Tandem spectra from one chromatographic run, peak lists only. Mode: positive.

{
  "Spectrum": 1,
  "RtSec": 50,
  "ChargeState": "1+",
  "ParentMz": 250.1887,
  "masses": [112.0626,234.0696,120.0679,84.0292,207.1243,179.0720,110.0446,114.0760,97.0139,136.1029,207.0992,93.0280,177.0743,232.0786,177.0142,123.0748,174.0937,194.0689,207.9859,210.1162,71.0549,163.0037],
  "heights": [100,54,50,43,36,33,30,28,25,22,18,18,17,12,11,11,10,9,9,8,8,7]
}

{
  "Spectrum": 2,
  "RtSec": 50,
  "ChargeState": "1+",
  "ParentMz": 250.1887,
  "masses": [70.0539,234.0975,234.1455,120.0658,112.0614,234.0543,110.0446,147.0806,233.1545,233.0709,91.0401,148.0569,141.0484,149.0939,104.0974,57.0587,177.0186,114.0847,173.0564,204.0819,152.0562,180.0491],
  "heights": [100,35,34,34,27,24,24,22,22,21,21,20,19,18,18,18,18,17,17,16,15,15]
}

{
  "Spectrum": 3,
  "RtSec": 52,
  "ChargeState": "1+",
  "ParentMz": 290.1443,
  "masses": [70.0519,250.1750,273.1799,108.0669,234.1478,274.1157,237.8338,272.0732,160.0585,137.0437,203.0137,272.1160,109.0600,234.0944,254.0994,256.8919,111.0345],
  "heights": [100,66,60,57,53,51,47,45,45,42,41,38,35,34,33,29,28]
}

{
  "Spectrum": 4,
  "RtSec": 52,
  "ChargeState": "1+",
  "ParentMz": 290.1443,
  "masses": [275.1346,147.0271,82.0515,111.0279,151.0726,130.0592,126.0752,86.0453,111.0675,240.0905,264.0506,127.0863,109.0152,167.0662,84.9475,187.9657,254.0955,114.0407,230.1117,99.0408,174.1012,218.1002],
  "heights": [100,90,83,79,74,64,50,50,48,48,48,47,47,46,46,45,44,44,43,42,42,39]
}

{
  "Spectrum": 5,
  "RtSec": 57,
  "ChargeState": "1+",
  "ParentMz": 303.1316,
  "masses": [285.1078,195.0774,286.1121,196.0770,207.0740,287.1107,225.0865,208.0794,197.0493,255.1030],
  "heights": [100,55,26,15,7,7,5,4,4,4]
}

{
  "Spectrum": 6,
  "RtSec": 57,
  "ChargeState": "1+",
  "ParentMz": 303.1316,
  "masses": [195.0769,196.0794,61.0159,207.0791,206.0662,181.0617,182.0699,167.0459,115.0378,208.0824,209.0929],
  "heights": [100,13,12,11,9,7,6,6,5,5,4]
}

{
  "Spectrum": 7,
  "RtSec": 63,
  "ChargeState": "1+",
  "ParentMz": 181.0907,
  "masses": [154.0499,125.0588,70.0532,127.0385,84.0338,128.0289,141.0391,56.0357,179.0453,155.0558,101.0237,153.0504],
  "heights": [100,43,39,17,8,7,6,5,5,5,4,4]
}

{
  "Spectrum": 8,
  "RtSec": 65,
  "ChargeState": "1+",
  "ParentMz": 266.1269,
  "masses": [223.0705,249.0835,182.0678,152.0925,208.0849,209.0871,95.0467,130.0489,194.0784,159.0457,211.0685,224.0718,205.0569,132.0512,167.0444,195.0722,193.0630,226.0747,71.0708,237.0824,240.0881,144.0320],
  "heights": [100,49,30,23,23,22,19,17,17,17,17,15,14,13,13,12,12,11,11,10,10,9]
}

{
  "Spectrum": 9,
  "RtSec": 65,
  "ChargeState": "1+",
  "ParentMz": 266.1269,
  "masses": [193.0612,167.0454,130.0505,140.0345,207.0716,221.0889,223.0709,168.0495,169.0573,94.0502,109.0601,195.0889,206.0648,182.0617,248.0961,208.0824,195.0726,223.0937,247.1042,222.0885,251.0556,205.0616],
  "heights": [100,96,81,53,45,43,39,36,34,34,29,29,28,28,27,25,24,24,19,19,19,17]
}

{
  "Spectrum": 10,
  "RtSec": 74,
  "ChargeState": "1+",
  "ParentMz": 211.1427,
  "masses": [70.0568,86.0863,87.0939,183.1393,167.1450,114.0809,155.1449],
  "heights": [100,28,9,8,8,7,6]
}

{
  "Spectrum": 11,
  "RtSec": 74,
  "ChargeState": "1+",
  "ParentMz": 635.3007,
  "masses": [329.1343,330.1389,295.0911,140.0534,152.0629,253.0711,142.9934,443.7709,193.0188,296.1202,419.1807,331.1402,291.0479],
  "heights": [100,29,11,10,9,9,8,6,6,6,5,5,5]
}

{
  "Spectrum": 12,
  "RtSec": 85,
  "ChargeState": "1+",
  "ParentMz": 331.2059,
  "masses": [204.0518,301.0948,313.1591,146.0449,151.0620,175.1009,184.0773,204.0847,316.1212,314.1445,243.1308,153.0716,191.0549,296.1207,289.1719],
  "heights": [100,95,81,76,60,49,45,38,38,29,27,26,21,20,17]
}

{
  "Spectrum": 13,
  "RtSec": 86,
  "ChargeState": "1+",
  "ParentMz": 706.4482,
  "masses": [706.4499],
  "heights": [100]
}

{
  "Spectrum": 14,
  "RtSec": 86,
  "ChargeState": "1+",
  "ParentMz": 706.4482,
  "masses": [706.4493,98.0858,380.3220,69.0624],
  "heights": [100,3,1,1]
}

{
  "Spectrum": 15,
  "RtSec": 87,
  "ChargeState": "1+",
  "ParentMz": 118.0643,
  "masses": [91.0472,65.0316,103.0443,77.0335,58.0580,67.0337],
  "heights": [100,7,7,6,5,4]
}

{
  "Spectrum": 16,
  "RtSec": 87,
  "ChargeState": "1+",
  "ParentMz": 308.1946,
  "masses": [58.0582,196.1193,280.1914,59.0597,79.0483,91.0441,188.1142,153.0901,197.1204,85.8996,268.0926,170.9637,249.2682,292.1435,251.1114,281.1950,105.0592,251.0018,188.0615,266.1203,218.1091,84.0343],
  "heights": [100,41,34,29,28,20,18,16,12,12,11,10,10,9,9,8,8,8,8,6,5,5]
}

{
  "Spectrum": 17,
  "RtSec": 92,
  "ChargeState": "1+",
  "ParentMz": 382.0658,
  "masses": [367.2540,59.0400,117.0769,130.0795,368.2684,176.1194,118.0812,280.1180,233.1614,255.1245,115.0593,322.2130,281.0639,253.0580,159.1213,322.1302,364.2638,131.0751,329.1701,346.1203,339.9487,351.1123],
  "heights": [100,43,20,11,10,10,9,9,7,7,7,7,6,5,5,5,5,5,5,5,4,4]
}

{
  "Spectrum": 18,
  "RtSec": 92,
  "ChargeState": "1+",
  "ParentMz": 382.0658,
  "masses": [59.0391,117.0783,175.1160,57.0225,101.0818,264.1179,171.0702,146.0459,291.1050,324.0755,273.1148,322.1391,365.0951,205.1152,352.1822,330.0899,105.0558,233.1566,277.0583,118.0846,281.0385,226.0738],
  "heights": [100,43,18,16,14,9,7,7,6,6,6,6,6,6,6,6,5,5,5,5,5,5]
}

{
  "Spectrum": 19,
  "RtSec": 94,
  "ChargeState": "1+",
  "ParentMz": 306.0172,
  "masses": [263.0715,291.0739,111.0306,195.1282,121.0556,263.1581,223.1350,225.1337,171.1375,289.0184,139.0660],
  "heights": [100,75,46,38,26,25,21,18,15,15,9]
}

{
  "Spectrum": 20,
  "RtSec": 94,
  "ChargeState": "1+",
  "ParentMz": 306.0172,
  "masses": [263.0696,263.1590,290.2007,291.0686,169.1097,138.0769,123.1043,195.1355,125.0956,151.1157],
  "heights": [100,22,14,14,7,5,5,5,4,4]
}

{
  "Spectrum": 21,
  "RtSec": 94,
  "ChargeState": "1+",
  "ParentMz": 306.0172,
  "masses": [136.0660,205.0615,178.1119,204.0563,122.0480,263.0656,206.0725,263.0828,262.2124,135.0777,192.1251,290.1955,109.0719,176.1292,179.1168,231.0973,193.0685,180.0740,164.0985,144.0338,207.0217,194.0715],
  "heights": [100,87,60,54,53,41,38,38,35,35,33,29,27,27,26,23,19,19,19,18,18,17]
}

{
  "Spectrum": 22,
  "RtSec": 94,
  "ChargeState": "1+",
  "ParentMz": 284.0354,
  "masses": [105.0252,254.9982,140.0430,266.0134,171.0183,105.0603,167.0446,146.0463,121.0503,256.0027,167.0569,171.0862,91.0457,183.0290,267.0312,227.0053,77.0302,157.0587,199.0162,229.0161,103.0413,209.0243],
  "heights": [100,44,19,19,18,18,13,12,10,10,10,9,9,9,8,8,8,8,8,8,7,7]
}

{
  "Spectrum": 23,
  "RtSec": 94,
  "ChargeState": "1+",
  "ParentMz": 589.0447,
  "masses": [306.0066,307.0088,59.0505,547.3085,228.0895,308.0067],
  "heights": [100,13,6,6,6,5]
}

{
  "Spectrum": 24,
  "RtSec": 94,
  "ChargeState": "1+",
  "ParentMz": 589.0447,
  "masses": [306.0095,307.0110,308.0205,306.0601,396.1223,122.0234,161.1046,243.0327,571.3135,483.2809,432.2787,267.1776],
  "heights": [100,13,11,11,8,6,6,6,5,5,5,4]
}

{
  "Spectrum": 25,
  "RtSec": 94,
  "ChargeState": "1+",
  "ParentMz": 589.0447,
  "masses": [306.0063,196.1177,453.2118,307.0194,175.0665,429.0695,246.0902,125.0599,277.1258,289.1516,70.0557,457.2315,369.2076,571.2647,365.2492,482.1909,294.1058,513.2846,466.2350,559.3021,546.2701,208.1629],
  "heights": [100,28,23,23,17,16,15,14,13,13,12,12,11,10,10,9,8,8,7,7,6,6]
}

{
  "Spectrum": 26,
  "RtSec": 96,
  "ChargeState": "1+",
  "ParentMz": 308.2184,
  "masses": [291.0667,142.0190,283.0937,255.1142,190.1053,167.0542,93.0489,262.2000,263.0698,246.7944,290.1995,255.1396,178.0541,258.0834,93.0589,234.0991,237.0946,141.0801,253.0870,206.1523,196.0811,281.0195],
  "heights": [100,88,84,65,60,48,47,44,41,40,35,31,30,30,29,28,26,25,24,24,24,21]
}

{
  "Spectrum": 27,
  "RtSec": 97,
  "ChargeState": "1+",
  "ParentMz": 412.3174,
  "masses": [412.3124,239.1244,193.1044,55.0456,98.0881,220.0844,186.0698,278.0837,145.9858,101.0884,217.1904,381.1090,395.0923,165.9872],
  "heights": [100,2,2,2,2,2,1,1,1,1,1,1,1,1]
}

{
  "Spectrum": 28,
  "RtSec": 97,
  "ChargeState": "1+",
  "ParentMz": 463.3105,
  "masses": [463.3040,265.1484,348.1004,328.0526,419.1955,133.0803,448.2329,380.8579],
  "heights": [100,3,2,2,1,1,1,1]
}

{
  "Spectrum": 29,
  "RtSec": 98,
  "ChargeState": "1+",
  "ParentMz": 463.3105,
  "masses": [463.3047,323.1254,130.0508,131.0750,133.0901,144.0330,224.0753,423.2193,128.0643,243.1825,367.1641,375.2775,260.0939,319.0716,433.1721,137.0363,131.1102,241.2051,445.3177,182.0492,447.2170,379.2591],
  "heights": [100,4,3,3,2,2,2,2,2,1,1,1,1,1,1,1,1,1,1,1,1,1]
}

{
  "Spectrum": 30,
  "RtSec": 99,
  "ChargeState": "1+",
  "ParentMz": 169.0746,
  "masses": [58.0584,115.0472,154.0375,81.0621,95.0806,144.0770,143.0530,110.9864,68.0436,55.0510,116.0422,144.9532,128.1009,105.0243,72.0394,129.0579,142.9948,127.8899,98.0874],
  "heights": [100,72,47,40,37,20,19,18,16,16,16,16,16,15,13,11,9,7,5]
}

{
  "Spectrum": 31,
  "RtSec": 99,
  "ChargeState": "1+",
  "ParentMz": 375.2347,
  "masses": [375.2298,58.0598,216.0351,85.0972,199.1273,251.1183,83.0116,149.0657,226.1988,208.0600,105.0268,263.1635,188.9594,347.2388,149.0849,114.0820,163.0292,261.0334,301.1337,234.1272,358.1765,131.1092],
  "heights": [100,8,7,5,5,5,5,4,4,4,4,4,4,4,4,4,3,3,3,3,3,3]
}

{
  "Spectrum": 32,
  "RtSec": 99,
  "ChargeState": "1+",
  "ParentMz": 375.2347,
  "masses": [58.0589,84.0377,263.1685,86.0542,190.0362,121.0552,110.0514,152.1352,114.0817,288.0982,110.0885,91.0466,264.1695,133.0957,137.0623,277.0860,288.1450,144.0719,212.0956,105.0246,125.0946,250.0626],
  "heights": [100,62,43,27,19,17,14,14,13,12,12,12,11,11,11,11,11,10,10,10,10,9]
}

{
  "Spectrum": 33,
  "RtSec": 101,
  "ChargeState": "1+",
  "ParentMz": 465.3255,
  "masses": [465.3232,320.1006,255.0656,448.1865,189.0434,206.0755,322.1278,308.0541,96.0327,450.1640,439.0791,359.6581,316.0922,353.2215,265.1418,403.2177,316.1556,248.1042,112.0678,235.0778,448.1385,419.3102],
  "heights": [100,3,3,3,2,2,2,2,2,2,2,2,2,1,1,1,1,1,1,1,1,1]
}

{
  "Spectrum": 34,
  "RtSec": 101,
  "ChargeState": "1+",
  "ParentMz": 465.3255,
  "masses": [465.3198,353.0357,197.0608,332.1838,377.0794,114.0841,95.0795,249.1488,266.1098,216.0742,152.0519,242.2666,323.1827,186.0926,122.0564,154.0672,179.0767,306.1871,367.1397,145.0884,175.1446,407.0602],
  "heights": [100,34,30,27,26,23,22,19,18,18,15,15,14,14,13,12,12,12,11,11,10,10]
}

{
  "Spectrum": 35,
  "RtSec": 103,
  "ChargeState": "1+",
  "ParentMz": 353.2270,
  "masses": [353.2235,224.1182,335.2219,170.0125,235.1260,307.1430,269.0578,92.0525,190.0277,163.1049,317.2004,168.0972,114.0915,202.0430,262.0708,335.1906,237.1926,205.1214,193.0858,127.0684,188.0602,318.2418],
  "heights": [100,15,13,12,11,10,10,9,9,8,8,7,7,7,7,7,6,6,6,5,4,4]
}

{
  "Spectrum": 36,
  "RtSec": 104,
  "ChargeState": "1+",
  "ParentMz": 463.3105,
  "masses": [463.3111,340.1309,351.1863,445.2875,446.2922,293.1982,304.1071,460.9637],
  "heights": [100,2,1,1,1,1,1,1]
}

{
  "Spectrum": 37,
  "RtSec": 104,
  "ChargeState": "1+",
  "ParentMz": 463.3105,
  "masses": [463.3110,445.3008,318.0652,229.0455,447.2960,218.0947,397.9897,446.2575,351.2112,189.0588,351.1920,328.4020,326.7072,230.0764,428.1616],
  "heights": [100,3,2,2,2,1,1,1,1,1,1,1,1,1,1]
}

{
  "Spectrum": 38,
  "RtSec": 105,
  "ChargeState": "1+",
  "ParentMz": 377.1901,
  "masses": [377.1908,87.0389,192.1001,155.1115,361.1894,156.1008,114.0950,212.1320,178.0814,342.1997,262.0826,205.0450,221.1056,121.1020,233.1158,240.1496,213.1090,348.1289,115.0708,160.0705,214.0791,291.1797],
  "heights": [100,10,9,8,8,7,7,6,5,5,5,5,5,5,5,5,5,5,5,4,4,4]
}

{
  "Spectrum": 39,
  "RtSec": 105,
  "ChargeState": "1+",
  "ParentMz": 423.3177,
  "masses": [423.3180,405.3084,406.3109,114.0879,407.3281,407.3125,197.1605,408.3250,115.0727,131.1148,279.2211,202.1585,276.1160,406.1755,231.1414,109.0934,117.0882,277.0875,131.0792,275.1967,135.0748,381.3018],
  "heights": [100,91,22,22,11,11,10,9,8,7,7,7,6,6,6,6,6,5,5,5,5,4]
}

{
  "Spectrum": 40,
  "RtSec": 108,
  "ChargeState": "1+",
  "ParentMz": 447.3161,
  "masses": [447.3192,136.0560,401.1988,429.3112,306.0443,295.2149,445.6819,404.0288,207.1051],
  "heights": [100,2,1,1,1,1,1,1,1]
}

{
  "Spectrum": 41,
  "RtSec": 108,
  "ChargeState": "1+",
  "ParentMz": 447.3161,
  "masses": [447.3190,136.0612,335.1853,318.2009,276.1855,137.0428,81.0271,432.3138,416.1282,233.1250,137.0597,194.0994,430.2688,206.0863,171.1173,108.0379,338.0931,339.0924,317.2282,147.1228],
  "heights": [100,4,3,1,1,1,1,1,1,1,1,1,1,1,1,1,1,1,1,1]
}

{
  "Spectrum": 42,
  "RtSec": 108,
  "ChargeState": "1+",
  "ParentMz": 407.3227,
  "masses": [407.3245,131.1163,340.2397,117.0886,391.2037,389.3214,390.1173,67.0503,256.2232,383.0324,207.1098,225.1629,276.1402,243.1731,277.2093,257.2352,351.1509,113.1024,363.1655,263.0688,261.0498,365.3170],
  "heights": [100,18,8,6,6,6,5,4,4,4,4,4,4,3,3,3,3,3,3,2,2,2]
}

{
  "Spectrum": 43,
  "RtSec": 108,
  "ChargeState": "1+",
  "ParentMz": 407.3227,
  "masses": [131.1150,114.0885,256.2205,111.1112,97.0613,72.0776,191.1091,71.0438,364.0674,247.1575,121.1005,152.0325,101.0564,306.2086,113.1061,195.1108,208.0415,255.1402,365.3263,308.1970,243.2141,380.1505],
  "heights": [100,64,26,15,14,13,12,11,11,11,10,9,9,8,8,8,8,7,7,7,7,6]
}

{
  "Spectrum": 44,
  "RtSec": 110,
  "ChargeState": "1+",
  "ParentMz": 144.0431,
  "masses": [116.0473,144.0419,89.0362,117.0551,104.0448,105.0638,87.0404,90.0380,91.0483],
  "heights": [100,52,31,13,5,5,5,5,4]
}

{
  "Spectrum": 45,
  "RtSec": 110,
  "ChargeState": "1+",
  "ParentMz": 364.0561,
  "masses": [364.0587,339.0399,261.2286,337.0530,216.9780,253.0551,72.0788,282.0127,282.0583,180.1767,137.1354,336.9803,280.0436,193.1169,195.1289,349.2133,129.0129],
  "heights": [100,9,9,8,8,6,6,6,4,4,3,3,3,3,2,2,1]
}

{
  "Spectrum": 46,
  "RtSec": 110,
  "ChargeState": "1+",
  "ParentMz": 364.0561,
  "masses": [339.0385,337.0418,364.0583,49.9998,57.0322,276.1308,340.0354,227.0310,127.0719,165.1193,338.0420,181.1254,168.0944,69.0643,284.1670,99.0787,244.1874,95.0809,226.1564,257.0787,339.1598,138.1252],
  "heights": [100,82,74,36,27,27,22,20,18,17,16,16,14,14,14,13,13,13,12,11,10,10]
}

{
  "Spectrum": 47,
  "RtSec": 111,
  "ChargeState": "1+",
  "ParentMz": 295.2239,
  "masses": [295.2208,277.2097,99.0742,278.2116,71.0808,67.0484,163.1049,161.1258,181.1168,97.0959,133.0943,55.0479,107.0785,231.2024,111.0723,241.1885,159.1028,169.1150,259.2047,125.0884,81.0618,157.0791],
  "heights": [100,34,11,9,8,6,6,5,5,4,4,3,3,3,3,3,3,3,3,3,2,2]
}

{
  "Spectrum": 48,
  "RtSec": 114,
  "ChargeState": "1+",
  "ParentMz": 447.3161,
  "masses": [335.1891,447.3183,307.1926,93.0302,123.0585,369.0684,209.1152,121.1052,175.0963,111.0894,167.1013,319.2096,336.1908,207.1150,342.0850,232.0945,135.0788,222.1335,419.0838,390.0918,389.1202,404.1028],
  "heights": [100,95,33,27,25,25,20,18,16,15,14,14,13,13,13,13,13,13,12,12,12,11]
}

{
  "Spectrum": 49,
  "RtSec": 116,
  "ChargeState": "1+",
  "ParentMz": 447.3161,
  "masses": [447.3178,70.0617,415.2202,429.3021,430.3108,181.0932,335.1961,429.0147,431.1015,430.3338,307.1552,100.0344,141.8166],
  "heights": [100,4,4,3,3,3,3,2,1,1,1,1,1]
}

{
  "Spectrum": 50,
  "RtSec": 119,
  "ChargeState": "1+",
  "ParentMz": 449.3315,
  "masses": [449.3324,282.0785,293.1768,193.1285,435.1831,242.1107,125.0222],
  "heights": [100,1,1,1,1,1,1]
}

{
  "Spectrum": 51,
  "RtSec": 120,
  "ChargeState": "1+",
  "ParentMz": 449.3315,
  "masses": [449.3364,235.1677,270.0410,64.9747,149.0807,153.1271,196.1349,317.0754,230.0081,243.1676,166.0188,338.2279,159.1192,403.2812,191.0849,225.1435,368.2088,71.0465,377.1702,307.1974,281.1100,431.2628],
  "heights": [100,5,3,3,3,2,2,2,2,2,1,1,1,1,1,1,1,1,1,1,1,1]
}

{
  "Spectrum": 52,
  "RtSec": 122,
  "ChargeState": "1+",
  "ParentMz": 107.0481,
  "masses": [107.0458,77.0350,79.0506,91.0528,67.0542,53.0349,81.0643,80.0449,81.9323,68.9924,55.0516,91.9209,78.0380,82.0312,105.0638,55.0156],
  "heights": [100,35,27,19,16,16,14,7,7,6,4,4,3,3,3,3]
}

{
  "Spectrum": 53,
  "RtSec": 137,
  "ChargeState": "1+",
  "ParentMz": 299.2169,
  "masses": [299.2183,91.0542,178.0113,108.8711,256.0983,159.0806,139.0232,137.0937],
  "heights": [100,20,16,13,12,7,4,3]
}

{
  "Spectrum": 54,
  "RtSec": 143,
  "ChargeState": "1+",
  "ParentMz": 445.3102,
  "masses": [71.0860,375.3323,71.0511,207.0283,120.0530,89.0605,55.0548,105.0702],
  "heights": [100,98,88,85,73,63,48,32]
}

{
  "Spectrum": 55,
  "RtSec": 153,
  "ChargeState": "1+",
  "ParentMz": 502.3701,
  "masses": [502.3663,485.3369,486.3413,359.1980,291.2255,133.0801,487.3339,90.0512,89.0533,258.1375,167.0960,361.1977,253.1410],
  "heights": [100,62,28,14,9,7,6,5,5,4,3,3,3]
}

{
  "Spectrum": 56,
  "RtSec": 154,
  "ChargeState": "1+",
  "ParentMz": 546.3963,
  "masses": [546.3908,529.3662,133.0799,530.3604,532.3668,353.2339,403.2158,242.2842,529.5295,71.0769,121.0585,317.2470,166.0936,331.2747,291.2048,530.1325,89.0541,529.8857],
  "heights": [100,25,16,11,8,8,8,4,4,4,4,4,4,3,2,2,2,1]
}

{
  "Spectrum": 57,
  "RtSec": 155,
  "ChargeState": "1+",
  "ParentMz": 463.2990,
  "masses": [463.2925,420.3257,430.3231,95.0378,99.1025,418.8807],
  "heights": [100,10,6,3,3,2]
}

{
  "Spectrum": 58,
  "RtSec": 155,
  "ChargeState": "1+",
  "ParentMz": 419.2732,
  "masses": [52.9887,112.0366,135.1007,171.0499,182.0606,293.1145,209.0999,143.0523,142.0412,57.0593,111.0354,290.1160,347.1710,213.0989],
  "heights": [100,78,76,72,69,59,59,55,51,48,39,33,18,9]
}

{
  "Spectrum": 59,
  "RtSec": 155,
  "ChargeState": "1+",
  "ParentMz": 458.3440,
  "masses": [441.3088,315.1664,316.1671,442.3187,89.0475,121.0507,133.0784,163.0964,317.1679,247.1828,135.0684,362.2007,291.2188,85.0921,423.2457,371.1628],
  "heights": [100,82,55,43,19,14,13,11,10,10,8,7,7,5,5,4]
}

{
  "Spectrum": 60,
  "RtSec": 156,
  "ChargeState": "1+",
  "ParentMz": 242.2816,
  "masses": [57.0618,71.0754,85.0918,120.0717,86.0938,201.1141],
  "heights": [100,40,10,7,6,4]
}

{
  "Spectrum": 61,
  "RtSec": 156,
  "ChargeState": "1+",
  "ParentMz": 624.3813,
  "masses": [624.3762,607.3551,608.3441,325.1757,281.1533,99.0676,89.0518,177.0988,578.5115,282.1580,361.2109,610.3339,85.0880,157.1161,592.2806,346.1517,369.2084,331.2464,283.1445,563.3274,218.1429,175.0392],
  "heights": [100,15,8,7,7,7,5,5,5,4,4,4,4,4,3,3,3,3,3,3,3,3]
}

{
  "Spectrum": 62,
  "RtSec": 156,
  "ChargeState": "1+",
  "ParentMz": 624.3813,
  "masses": [133.0740,89.0511,607.3470,177.1022,609.3496,624.3750,281.1558,283.1547,369.2098,325.1809,57.0242,608.3561,221.1258,157.1108,144.0631,327.1820,85.0921,243.2277,326.1820,57.0606,90.0510,88.0380],
  "heights": [100,45,42,37,31,30,26,25,24,22,22,21,18,17,14,13,10,10,10,9,9,9]
}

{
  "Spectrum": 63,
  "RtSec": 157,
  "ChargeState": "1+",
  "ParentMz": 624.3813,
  "masses": [89.0509,281.1565,133.0742,57.0247,283.1526,85.0905,71.0755,282.1558,57.0612,155.0167,243.0659,117.0748,169.0313,86.0926,87.0331,89.0037,81.0611,157.1102,107.0610,95.0726,197.0516,177.0947],
  "heights": [100,70,53,52,38,28,28,14,11,11,9,9,9,8,7,7,7,7,7,7,6,6]
}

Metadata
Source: Antarctic bacteria
Instrument: Agilent QTOF
Sample: medium: GYA; treatment: untreated control
Project: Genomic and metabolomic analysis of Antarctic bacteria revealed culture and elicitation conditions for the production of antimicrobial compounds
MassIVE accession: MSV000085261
